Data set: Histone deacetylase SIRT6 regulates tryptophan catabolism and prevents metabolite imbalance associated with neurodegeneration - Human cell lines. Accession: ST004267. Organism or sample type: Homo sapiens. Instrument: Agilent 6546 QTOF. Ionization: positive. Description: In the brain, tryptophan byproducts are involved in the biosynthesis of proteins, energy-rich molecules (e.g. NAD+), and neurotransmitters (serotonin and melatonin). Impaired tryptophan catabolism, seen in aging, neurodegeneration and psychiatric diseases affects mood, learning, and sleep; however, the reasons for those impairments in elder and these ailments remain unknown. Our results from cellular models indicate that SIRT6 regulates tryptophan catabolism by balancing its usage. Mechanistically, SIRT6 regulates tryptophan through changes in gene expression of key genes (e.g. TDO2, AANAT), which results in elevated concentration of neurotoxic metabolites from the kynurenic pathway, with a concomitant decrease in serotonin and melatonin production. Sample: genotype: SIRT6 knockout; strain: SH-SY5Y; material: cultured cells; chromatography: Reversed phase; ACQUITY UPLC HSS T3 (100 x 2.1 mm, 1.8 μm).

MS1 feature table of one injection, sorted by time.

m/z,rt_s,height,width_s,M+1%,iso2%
262.128,134,2.0e4,6,-,-
156.077,135,1.5e5,18,10,-
136.076,135,1.5e5,9,10,-
213.123,135,1.3e5,8,11,-
261.144,135,9.5e4,11,14,-
350.192,135,7.0e4,6,-,-
307.150,135,7.0e4,6,-,-
629.162,135,5.2e4,6,-,-
385.130,135,4.6e4,9,-,-
198.087,135,4.5e4,8,-,-
915.171,135,4.2e4,6,-,-
405.144,135,4.0e4,5,-,-
208.064,135,3.3e4,8,-,-
389.203,135,3.2e4,5,-,-
503.150,135,2.9e4,6,-,-
415.164,135,2.7e4,6,-,-
320.181,135,2.6e4,6,-,-
269.088,135,2.2e4,5,-,-
375.223,135,2.1e4,5,-,-
612.181,135,1.9e4,5,-,-
281.153,135,1.9e4,6,-,-
430.229,135,1.8e4,5,-,-
942.224,136,1.4e5,6,47,43
453.171,136,7.9e4,8,19,-
966.220,136,7.9e4,6,38,-
653.130,136,6.1e4,6,23,-
937.153,136,5.1e4,6,36,-
689.076,136,5.0e4,8,-,-
687.195,136,4.9e4,5,-,-
322.106,136,3.4e4,9,-,-
651.142,136,3.4e4,6,-,-
436.192,136,3.3e4,6,-,-
321.166,136,2.6e4,8,-,-
324.129,136,2.5e4,9,-,-
312.111,136,2.2e4,6,-,-
284.099,136,2.1e4,8,-,-
649.157,136,2.1e4,6,-,-
294.154,137,1.1e5,8,17,-
401.214,137,7.5e4,5,-,-
402.094,137,6.9e4,6,-,-
964.206,137,5.1e4,5,-,-
198.037,137,4.2e4,8,-,-
342.073,137,4.2e4,8,-,-
241.079,137,4.0e4,6,-,-
959.135,137,4.0e4,6,-,-
988.202,137,3.9e4,4,-,-
492.125,137,3.2e4,6,-,-
491.157,137,3.2e4,9,-,-
132.310,137,3.1e4,5,-,-
307.122,137,2.6e4,6,-,-
875.024,137,2.5e4,5,-,-
69.070,137,2.4e4,6,-,-
981.117,137,2.3e4,6,-,-
375.114,137,2.2e4,5,-,-
115.075,137,2.2e4,6,-,-
651.115,137,2.1e4,6,-,-
474.256,137,2.0e4,5,-,-
133.040,137,2.0e4,6,-,-
327.080,137,2.0e4,6,-,-
881.031,139,1.3e5,6,28,13
681.120,139,1.2e5,6,28,-
215.016,139,8.9e4,8,-,-
657.122,139,7.8e4,10,36,-
162.998,139,7.5e4,6,-,-
344.058,139,6.5e4,8,-,-
247.129,139,6.2e4,11,-,-
703.101,139,5.4e4,8,29,-
458.234,139,5.0e4,8,-,-
368.028,139,4.6e4,9,-,-
131.118,139,2.4e4,18,-,-
513.138,139,2.3e4,6,-,-
162.112,140,1.0e5,9,-,-
172.040,140,8.5e4,11,-,-
686.097,140,8.4e4,16,24,-
226.045,140,8.4e4,16,-,-
351.041,140,7.3e4,15,-,-
630.070,140,6.4e4,15,22,-
903.013,140,6.1e4,9,29,30
652.052,140,5.4e4,18,24,-
288.203,140,5.4e4,6,-,-
924.996,140,5.0e4,9,29,-
485.271,140,4.4e4,5,-,-
233.113,140,4.3e4,13,-,-
679.104,140,3.3e4,11,60,-
310.176,140,3.1e4,15,-,-
450.019,140,3.0e4,19,-,-
567.940,140,2.8e4,26,-,-
725.083,140,2.7e4,8,-,-
390.010,140,2.3e4,20,-,-
513.989,140,2.1e4,10,-,-
229.155,141,8.6e4,6,-,-
214.068,141,8.0e4,5,-,-
323.181,141,6.0e4,4,-,-
335.157,141,5.3e4,10,-,-
739.182,141,4.8e4,14,29,-
278.117,141,3.7e4,8,-,-
379.122,141,2.6e4,9,-,-
236.998,141,2.5e4,28,-,-
254.150,141,2.3e4,14,-,-
283.126,141,2.3e4,8,-,-
257.116,141,2.1e4,14,-,-
573.948,142,1.5e5,13,14,-
132.385,142,1.3e5,5,35,-
132.399,142,1.2e5,8,-,-
132.407,142,1.1e5,8,-,-
132.416,142,1.1e5,5,-,-
132.429,142,1.1e5,5,-,-
185.032,142,1.1e5,11,-,-
215.139,142,1.0e5,8,-,-
132.444,142,1.0e5,8,37,-
132.461,142,9.8e4,5,-,-
132.473,142,9.3e4,5,38,-
132.493,142,9.3e4,5,-,-
232.025,142,9.1e4,6,-,-
132.482,142,9.0e4,6,-,-
132.506,142,8.6e4,5,36,-
132.536,142,7.7e4,5,-,-
595.930,142,7.6e4,9,-,-
132.552,142,7.0e4,5,-,-
431.995,142,5.4e4,10,-,-
823.103,142,5.3e4,10,32,-
87.093,142,5.2e4,15,-,-
416.260,142,5.0e4,8,38,-
705.041,142,4.1e4,9,-,-
341.137,142,3.9e4,6,-,-
373.023,142,3.9e4,14,-,-
132.799,142,3.7e4,5,-,-
132.789,142,3.6e4,4,-,-
132.830,142,3.5e4,5,-,-
615.086,142,3.5e4,11,-,-
749.006,142,3.4e4,8,-,-
527.112,142,3.3e4,10,-,-
132.851,142,3.2e4,5,-,-
867.068,142,3.2e4,10,34,-
307.159,142,3.1e4,8,-,-
254.007,142,3.1e4,5,-,-
482.218,142,2.8e4,6,-,-
708.079,142,2.8e4,18,39,-
585.071,142,2.7e4,9,-,-
674.034,142,2.6e4,20,-,-
438.242,142,2.5e4,8,-,-
727.024,142,2.3e4,8,-,-
170.021,142,2.2e4,5,-,-
433.992,142,2.0e4,10,-,-
234.024,144,1.5e5,23,8,37
271.092,144,1.2e5,5,17,-
293.074,144,1.0e5,5,-,-
114.066,144,9.6e4,19,-,-
387.101,144,9.4e4,8,16,34
134.133,144,5.6e4,10,-,-
192.040,144,4.9e4,13,-,-
445.059,144,4.8e4,8,-,-
291.983,144,4.5e4,15,-,-
265.111,144,3.8e4,14,-,-
87.106,144,3.7e4,16,-,-
219.026,144,3.7e4,13,-,-
293.980,144,3.2e4,10,-,-
447.056,144,3.1e4,8,-,-
134.166,144,3.1e4,6,-,-
365.118,144,2.7e4,8,-,-
503.017,144,2.4e4,6,-,-
505.015,144,2.3e4,6,-,-
845.084,144,2.2e4,10,-,-
345.116,144,2.1e4,9,-,-
349.941,144,2.1e4,8,-,-
540.177,144,1.9e4,5,-,-
280.092,144,1.8e4,18,-,-
203.052,145,9.4e4,64,-,-
371.192,145,9.1e4,8,21,-
196.058,145,7.8e4,5,-,-
366.116,145,6.1e4,5,28,-
505.973,145,5.8e4,68,18,-
344.133,145,5.0e4,5,-,-
133.059,145,3.7e4,9,-,-
142.938,145,3.6e4,15,-,-
137.071,145,3.4e4,14,-,-
334.147,145,3.3e4,11,-,-
399.144,145,2.4e4,14,-,-
712.135,145,1.9e4,10,-,-
203.102,146,1.5e5,5,-,-
225.084,146,1.1e5,6,-,-
146.165,146,8.9e4,13,-,-
175.119,146,6.1e4,14,-,-
241.058,146,3.2e4,5,-,-
162.058,146,3.0e4,4,-,-
549.937,146,2.8e4,50,-,-
311.126,146,2.5e4,5,-,-
303.006,147,1.4e5,6,-,-
281.024,147,9.4e4,6,-,-
324.988,147,9.2e4,6,-,-
768.121,147,8.6e4,10,26,10
338.056,147,6.7e4,8,-,-
178.972,147,5.2e4,6,-,-
691.975,147,5.0e4,8,-,-
396.014,147,4.4e4,8,-,-
713.957,147,4.4e4,8,-,-
211.053,147,4.2e4,8,-,-
346.970,147,3.6e4,5,-,-
735.939,147,3.2e4,8,-,-
294.092,147,3.1e4,5,-,-
